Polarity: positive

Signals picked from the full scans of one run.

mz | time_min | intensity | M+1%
221.117 | 2.70 | 1.3e2 | -
220.108 | 2.71 | 7.0e2 | -
308.077 | 2.71 | 1.4e2 | -
219.126 | 2.73 | 2.5e2 | -
219.044 | 2.85 | 1.8e2 | -
233.142 | 2.85 | 1.4e2 | -
203.134 | 2.86 | 1.3e2 | -
474.140 | 2.92 | 7.2e2 | 25
319.121 | 2.93 | 9.5e1 | -
298.084 | 3.03 | 1.0e2 | -
231.163 | 3.08 | 1.1e2 | -
229.148 | 3.09 | 1.1e2 | -
235.135 | 3.10 | 1.3e2 | -
448.162 | 3.14 | 8.7e2 | 28
205.089 | 3.20 | 4.9e2 | -
413.120 | 3.20 | 1.3e2 | -
188.062 | 3.21 | 7.2e2 | -
189.069 | 3.21 | 1.5e2 | -
593.154 | 3.21 | 1.3e2 | -
307.155 | 3.23 | 1.4e2 | -
561.200 | 3.26 | 2.2e2 | -
359.208 | 3.30 | 1.5e2 | -
757.154 | 3.34 | 1.1e2 | 42
231.162 | 3.35 | 2.9e2 | -
787.156 | 3.47 | 1.5e2 | -
611.116 | 3.51 | 1.9e2 | -
347.115 | 3.55 | 1.0e2 | -
743.141 | 3.55 | 9.4e1 | -
279.127 | 3.56 | 1.7e2 | -
438.161 | 3.57 | 4.0e2 | -
582.110 | 3.60 | 3.5e3 | 32
1161.185 | 3.60 | 5.6e2 | 59
608.057 | 3.60 | 1.1e2 | -
1215.101 | 3.60 | 1.0e2 | -
563.095 | 3.61 | 2.2e2 | 35
580.096 | 3.61 | 2.1e2 | -
579.084 | 3.61 | 1.6e2 | -
613.093 | 3.61 | 1.6e2 | -
693.021 | 3.61 | 1.3e2 | 38
438.162 | 3.63 | 3.4e2 | 22
693.029 | 3.63 | 1.3e2 | -
177.053 | 3.65 | 1.6e2 | 13
449.081 | 3.66 | 1.0e2 | 27
467.086 | 3.67 | 1.0e2 | -
408.154 | 3.76 | 4.5e2 | -
595.120 | 3.78 | 3.4e2 | 29
265.146 | 3.78 | 1.3e2 | -
603.083 | 3.80 | 9.3e1 | -
582.110 | 3.81 | 3.2e3 | 31
580.097 | 3.81 | 2.2e2 | -
1741.258 | 3.81 | 1.2e2 | -
1214.090 | 3.81 | 9.4e1 | 98
727.148 | 3.83 | 2.0e2 | -
408.154 | 3.85 | 4.7e2 | -
1161.178 | 3.85 | 4.1e2 | 62
563.096 | 3.86 | 2.6e2 | -
613.096 | 3.86 | 1.9e2 | -
1741.264 | 3.86 | 1.6e2 | 76
1161.190 | 3.86 | 3.0e2 | 83
245.175 | 3.86 | 2.3e2 | -
579.094 | 3.86 | 1.4e2 | -
1145.193 | 3.87 | 2.7e2 | -
422.130 | 3.87 | 1.5e2 | -
566.115 | 3.88 | 3.3e3 | 30
1129.199 | 3.88 | 1.8e2 | -
547.106 | 3.89 | 2.9e2 | -
723.031 | 3.90 | 1.6e2 | -
233.078 | 3.90 | 1.1e2 | -
612.118 | 3.92 | 5.2e3 | 34
449.078 | 3.92 | 4.2e2 | -
1221.195 | 3.92 | 3.1e2 | 64
665.029 | 3.92 | 1.4e2 | -
1274.095 | 3.92 | 1.4e2 | 90
1832.292 | 3.92 | 1.0e2 | -
614.882 | 3.92 | 9.5e1 | -
610.109 | 3.93 | 2.6e2 | -
643.100 | 3.93 | 1.8e2 | -
664.022 | 3.93 | 1.7e2 | -
609.097 | 3.93 | 1.6e2 | -
757.157 | 3.97 | 1.5e2 | -
422.133 | 3.97 | 1.7e2 | -
727.151 | 3.97 | 1.0e2 | -
595.120 | 4.00 | 8.3e2 | -
652.755 | 4.03 | 2.0e2 | 70
566.116 | 4.06 | 2.7e3 | 30
245.177 | 4.06 | 2.4e2 | -
547.105 | 4.06 | 2.4e2 | -
587.094 | 4.06 | 9.4e1 | -
727.150 | 4.08 | 3.0e2 | 39
339.051 | 4.08 | 8.8e2 | 23
787.161 | 4.08 | 2.2e2 | 39
612.116 | 4.10 | 1.0e2 | -
450.080 | 4.12 | 9.7e2 | -
448.070 | 4.12 | 1.6e2 | -
773.127 | 4.14 | 1.0e2 | 46
587.094 | 4.15 | 1.2e2 | 28
566.115 | 4.16 | 3.9e3 | 32
547.104 | 4.16 | 4.1e2 | 32
1129.200 | 4.16 | 2.1e2 | 61
1693.282 | 4.16 | 1.7e2 | 81
1183.109 | 4.16 | 1.3e2 | -
596.124 | 4.29 | 5.2e3 | 37
433.085 | 4.29 | 5.9e2 | 24
648.028 | 4.29 | 2.0e2 | -
1243.121 | 4.29 | 1.7e2 | 50
598.358 | 4.29 | 1.4e2 | -
649.031 | 4.30 | 1.7e2 | 33
536.193 | 4.30 | 1.3e2 | -
617.104 | 4.30 | 1.1e2 | -
480.188 | 4.34 | 1.1e3 | -
758.139 | 4.39 | 3.5e3 | 32
565.113 | 4.39 | 3.6e2 | -
566.128 | 4.39 | 1.2e2 | -
787.137 | 4.41 | 7.9e3 | 36
626.130 | 4.41 | 5.5e3 | 35
1411.247 | 4.41 | 1.5e2 | 70
482.204 | 4.42 | 7.8e2 | 26
463.096 | 4.42 | 3.3e2 | 25
678.035 | 4.42 | 1.6e2 | -
679.042 | 4.43 | 1.4e2 | -
647.105 | 4.43 | 9.6e1 | 35
480.189 | 4.46 | 1.0e3 | 28
579.126 | 4.47 | 9.5e1 | -
482.205 | 4.50 | 6.4e2 | 27
683.089 | 4.52 | 2.4e3 | 33
653.085 | 4.52 | 2.5e2 | -
596.121 | 4.52 | 1.8e2 | 27
715.077 | 4.52 | 1.3e2 | -
596.131 | 4.53 | 1.2e2 | 39
433.084 | 4.56 | 6.3e2 | 28
496.186 | 4.57 | 1.0e2 | -
787.141 | 4.59 | 2.0e2 | 51
503.156 | 4.65 | 1.1e3 | 33
311.114 | 4.65 | 3.3e2 | -
341.121 | 4.65 | 2.8e2 | -
669.116 | 4.65 | 2.5e2 | 34
538.191 | 4.65 | 1.9e2 | -
543.144 | 4.65 | 1.0e2 | -
757.132 | 4.66 | 6.4e2 | 37
593.105 | 4.66 | 3.0e2 | -
520.152 | 4.66 | 1.1e2 | 44
609.134 | 4.67 | 1.0e2 | 31
147.043 | 4.68 | 3.1e2 | -
787.139 | 4.68 | 2.6e2 | 41
165.054 | 4.69 | 9.7e1 | -
331.136 | 4.69 | 1.3e2 | 25
463.094 | 4.72 | 7.4e2 | 28
449.079 | 4.73 | 6.5e2 | 23
655.138 | 4.74 | 1.3e2 | -
479.090 | 4.76 | 1.3e2 | -
805.151 | 4.84 | 1.7e2 | -
147.045 | 4.84 | 1.2e2 | 16
823.135 | 4.84 | 9.7e1 | -
802.159 | 4.85 | 6.0e3 | 32
741.138 | 4.85 | 6.1e3 | 37
493.099 | 4.86 | 1.0e3 | 24
331.061 | 4.86 | 9.5e2 | 25
1571.283 | 4.86 | 9.7e1 | 73
772.148 | 4.87 | 6.9e3 | 32
1542.260 | 4.87 | 1.0e2 | 58
825.060 | 4.88 | 1.3e2 | 35
824.062 | 4.88 | 1.0e2 | -
385.109 | 4.90 | 1.3e2 | -
655.135 | 4.91 | 9.2e2 | 32
347.057 | 4.92 | 2.3e2 | -
596.243 | 4.92 | 1.1e2 | 47
596.234 | 4.93 | 1.4e2 | 36
207.061 | 4.95 | 1.4e2 | -
347.057 | 4.98 | 2.3e2 | -
672.135 | 4.98 | 1.1e2 | -
594.230 | 5.01 | 9.4e1 | -
639.141 | 5.03 | 3.3e3 | 30
569.277 | 5.03 | 9.3e1 | -
609.134 | 5.06 | 2.1e2 | -
655.137 | 5.06 | 1.7e2 | -
577.111 | 5.09 | 1.1e3 | 32
347.057 | 5.09 | 2.3e2 | -
509.093 | 5.09 | 2.0e2 | 27
625.127 | 5.12 | 7.2e2 | 33
741.140 | 5.12 | 8.9e2 | 36
552.221 | 5.13 | 1.2e2 | -
787.146 | 5.13 | 9.3e1 | 36
801.155 | 5.15 | 3.5e2 | 45
393.181 | 5.16 | 1.2e2 | -
771.149 | 5.17 | 9.7e2 | 44
639.148 | 5.18 | 1.3e2 | -
799.110 | 5.18 | 1.1e2 | -
209.149 | 5.23 | 9.5e1 | -
859.119 | 5.26 | 1.9e3 | 43
494.091 | 5.29 | 2.5e3 | -
985.172 | 5.29 | 2.4e3 | 46
495.108 | 5.29 | 7.6e2 | -
1039.083 | 5.29 | 1.1e2 | -
331.063 | 5.30 | 1.4e2 | -
522.211 | 5.31 | 2.0e2 | -
492.093 | 5.31 | 1.5e2 | -
496.102 | 5.31 | 1.4e2 | -
829.109 | 5.32 | 2.2e2 | 48
463.092 | 5.33 | 5.4e2 | 25
214.174 | 5.33 | 2.8e2 | -
507.081 | 5.33 | 1.1e2 | 46
845.139 | 5.34 | 1.5e2 | 48
393.168 | 5.34 | 1.1e2 | -
191.140 | 5.35 | 1.5e2 | -
133.103 | 5.35 | 1.3e2 | -
659.142 | 5.45 | 1.6e2 | -
744.150 | 5.50 | 1.5e2 | -
831.162 | 5.51 | 7.2e2 | 40
493.097 | 5.51 | 1.3e3 | 29
331.063 | 5.51 | 1.6e2 | 19
689.150 | 5.53 | 1.3e3 | 38
801.151 | 5.56 | 1.2e2 | -
659.143 | 5.64 | 3.8e2 | 35
719.159 | 5.64 | 2.2e2 | -
771.180 | 5.67 | 9.7e1 | -
801.154 | 5.67 | 8.1e2 | 41
567.128 | 5.69 | 1.6e2 | -
689.150 | 5.72 | 1.5e3 | 34
771.153 | 5.75 | 1.5e2 | 39
213.143 | 5.77 | 1.8e2 | -
411.012 | 5.78 | 6.9e2 | 22
331.064 | 5.78 | 1.2e2 | -
579.089 | 5.81 | 4.1e2 | 28
699.137 | 6.05 | 3.0e2 | 40
775.136 | 6.05 | 1.2e2 | -
775.150 | 6.06 | 1.3e2 | 45
659.146 | 6.07 | 2.6e2 | 39
671.142 | 6.11 | 9.6e1 | 41
689.151 | 6.14 | 3.7e2 | 37
689.151 | 6.28 | 2.8e2 | 39
430.103 | 6.31 | 1.7e2 | -
399.173 | 6.32 | 1.8e2 | -
179.139 | 6.32 | 1.2e2 | -
399.177 | 6.33 | 1.2e2 | -
669.127 | 6.35 | 1.4e2 | -
729.137 | 6.47 | 9.7e1 | -
419.072 | 6.48 | 1.4e2 | -
158.961 | 6.72 | 1.4e2 | -
158.959 | 7.01 | 1.1e2 | -
497.109 | 7.02 | 2.5e2 | 26
332.066 | 7.07 | 4.2e2 | -
714.012 | 7.07 | 1.4e2 | -
332.069 | 7.08 | 4.2e2 | -
527.117 | 7.10 | 7.6e2 | 32
515.114 | 7.14 | 1.1e2 | -
708.318 | 7.15 | 1.2e2 | 72
367.169 | 7.15 | 1.1e2 | -
177.126 | 7.15 | 9.7e1 | -
710.309 | 7.16 | 1.6e3 | -
711.315 | 7.16 | 1.2e3 | 31
293.194 | 7.16 | 1.0e3 | -
195.132 | 7.16 | 4.5e2 | 16
276.191 | 7.16 | 4.2e2 | 16
681.365 | 7.16 | 3.5e2 | 40
505.317 | 7.16 | 2.7e2 | -
294.201 | 7.16 | 2.6e2 | -
679.383 | 7.16 | 2.5e2 | 49
715.320 | 7.16 | 2.3e2 | 44
364.113 | 7.16 | 2.1e2 | 33
149.134 | 7.16 | 1.6e2 | -
383.131 | 7.16 | 1.6e2 | 22
603.379 | 7.16 | 1.6e2 | -
257.181 | 7.16 | 1.3e2 | -
487.312 | 7.16 | 1.2e2 | -
213.144 | 7.16 | 1.2e2 | -
311.208 | 7.16 | 1.1e2 | -
585.373 | 7.16 | 1.1e2 | -
159.115 | 7.16 | 1.0e2 | -
557.126 | 7.20 | 1.0e2 | -
497.111 | 7.21 | 2.1e2 | 31
527.117 | 7.30 | 5.4e2 | 31
147.118 | 7.52 | 1.2e2 | -
165.126 | 7.53 | 1.7e2 | 14
719.350 | 7.59 | 2.8e2 | -
387.148 | 7.59 | 1.0e2 | -
714.340 | 7.59 | 1.7e3 | -
715.346 | 7.59 | 1.4e3 | 34
353.206 | 7.59 | 1.3e3 | -
277.202 | 7.59 | 7.4e2 | 24
195.130 | 7.59 | 6.3e2 | -
685.393 | 7.59 | 3.7e2 | 39
354.217 | 7.59 | 3.4e2 | -
683.415 | 7.59 | 3.1e2 | 46
296.218 | 7.59 | 3.0e2 | -
149.131 | 7.59 | 2.3e2 | -
213.142 | 7.59 | 2.2e2 | -
489.322 | 7.59 | 1.5e2 | 37
385.144 | 7.59 | 1.5e2 | -
177.126 | 7.59 | 1.3e2 | -
307.075 | 7.59 | 1.2e2 | 28
159.115 | 7.59 | 1.2e2 | 20
196.140 | 7.59 | 1.2e2 | -
366.130 | 7.59 | 1.2e2 | -
508.336 | 7.59 | 1.1e2 | -
625.418 | 7.59 | 1.1e2 | 41
348.259 | 7.59 | 1.1e2 | -
385.149 | 7.60 | 1.6e2 | -
159.117 | 7.60 | 9.5e1 | -
712.344 | 7.60 | 9.5e1 | -
271.073 | 7.69 | 1.6e2 | -
238.057 | 7.69 | 1.3e2 | -
482.197 | 7.70 | 1.1e3 | -
179.133 | 7.70 | 8.2e2 | -
161.126 | 7.70 | 6.7e2 | -
483.203 | 7.70 | 6.1e2 | 25
197.148 | 7.70 | 3.6e2 | -
453.247 | 7.70 | 3.2e2 | -
269.072 | 7.70 | 2.3e2 | -
180.142 | 7.70 | 2.0e2 | -
162.136 | 7.70 | 1.5e2 | -
271.076 | 7.70 | 1.4e2 | -
237.140 | 7.70 | 1.2e2 | -
487.201 | 7.70 | 1.1e2 | -
119.089 | 7.70 | 1.1e2 | -
137.134 | 7.70 | 1.0e2 | 11
133.102 | 7.70 | 1.0e2 | -
279.081 | 7.70 | 1.2e2 | -
158.961 | 8.58 | 1.1e2 | -
158.962 | 8.84 | 1.2e2 | -
275.190 | 8.90 | 1.3e2 | -
795.273 | 9.11 | 1.4e2 | 54
432.211 | 9.12 | 3.4e2 | -
267.112 | 9.12 | 1.1e2 | -
387.153 | 9.12 | 1.5e3 | 31
409.138 | 9.12 | 3.2e2 | 25
105.074 | 9.12 | 2.2e2 | 12
418.199 | 9.12 | 1.8e2 | -
474.216 | 9.12 | 1.6e2 | 23
795.264 | 9.12 | 1.4e2 | 56
790.313 | 9.12 | 1.3e2 | -
121.068 | 9.12 | 1.2e2 | 12
404.183 | 9.13 | 2.2e2 | -
466.194 | 9.13 | 1.0e2 | 43
158.961 | 9.37 | 1.1e2 | 12
158.963 | 9.45 | 9.3e1 | -
158.963 | 9.79 | 9.6e1 | -
183.079 | 9.89 | 1.4e2 | -
415.186 | 10.08 | 9.4e1 | -
460.240 | 10.09 | 1.1e2 | -
415.190 | 10.09 | 9.4e1 | -
699.299 | 10.34 | 1.2e3 | 37
694.347 | 10.34 | 5.8e2 | 34
497.277 | 10.34 | 4.7e2 | 34
730.228 | 10.34 | 3.0e2 | 59
261.212 | 10.34 | 2.2e2 | 21
705.273 | 10.34 | 2.0e2 | 65
498.279 | 10.34 | 1.6e2 | -
677.324 | 10.34 | 1.5e2 | -
704.273 | 10.34 | 1.5e2 | -
1375.595 | 10.34 | 1.4e2 | -
515.285 | 10.34 | 1.0e2 | -
353.247 | 10.35 | 1.0e3 | -
694.343 | 10.35 | 5.8e2 | 34
659.312 | 10.35 | 4.8e2 | 32
354.255 | 10.35 | 2.7e2 | 19
335.241 | 10.35 | 2.1e2 | 26
367.127 | 10.35 | 1.8e2 | 36
366.127 | 10.35 | 1.1e2 | 36
476.244 | 10.46 | 8.0e2 | 28
520.246 | 10.50 | 4.6e2 | -
492.235 | 10.50 | 1.0e2 | -
518.281 | 10.51 | 2.4e3 | 35
521.239 | 10.51 | 1.4e2 | -
705.269 | 10.60 | 1.4e2 | 54
699.299 | 10.61 | 1.2e3 | 37
730.227 | 10.61 | 2.7e2 | 65
497.276 | 10.61 | 1.1e2 | 35
706.279 | 10.61 | 1.1e2 | -
367.125 | 10.61 | 1.1e2 | 41
353.247 | 10.62 | 1.0e3 | 27
694.344 | 10.62 | 5.5e2 | 39
335.242 | 10.62 | 2.9e2 | 19
261.211 | 10.62 | 2.0e2 | -
515.287 | 10.62 | 1.0e2 | -
1375.598 | 10.62 | 9.9e1 | 67
595.247 | 10.63 | 1.0e2 | 38
476.244 | 10.70 | 8.0e2 | 28
518.284 | 10.75 | 1.5e3 | 32
520.229 | 10.83 | 1.0e2 | 34
278.207 | 10.99 | 3.0e2 | 16
701.315 | 11.11 | 1.5e2 | 41
333.221 | 11.14 | 1.3e3 | -
505.221 | 11.14 | 4.2e2 | 28
1009.416 | 11.14 | 3.4e2 | 48
527.202 | 11.14 | 3.2e2 | 27
469.202 | 11.14 | 1.8e2 | -
334.228 | 11.15 | 3.8e2 | -
487.214 | 11.15 | 3.3e2 | 28
527.198 | 11.15 | 3.0e2 | 29
982.451 | 11.17 | 1.0e2 | 52
478.255 | 11.24 | 2.4e3 | 30
337.257 | 11.24 | 2.4e2 | 26
542.282 | 11.28 | 1.9e2 | 39
521.301 | 11.29 | 2.0e3 | -
452.212 | 11.29 | 1.4e2 | 23
412.185 | 11.29 | 9.3e1 | -
635.155 | 11.31 | 1.6e2 | 30
633.152 | 11.31 | 1.4e2 | -
561.232 | 11.31 | 1.3e2 | -
601.219 | 11.31 | 1.1e2 | 47
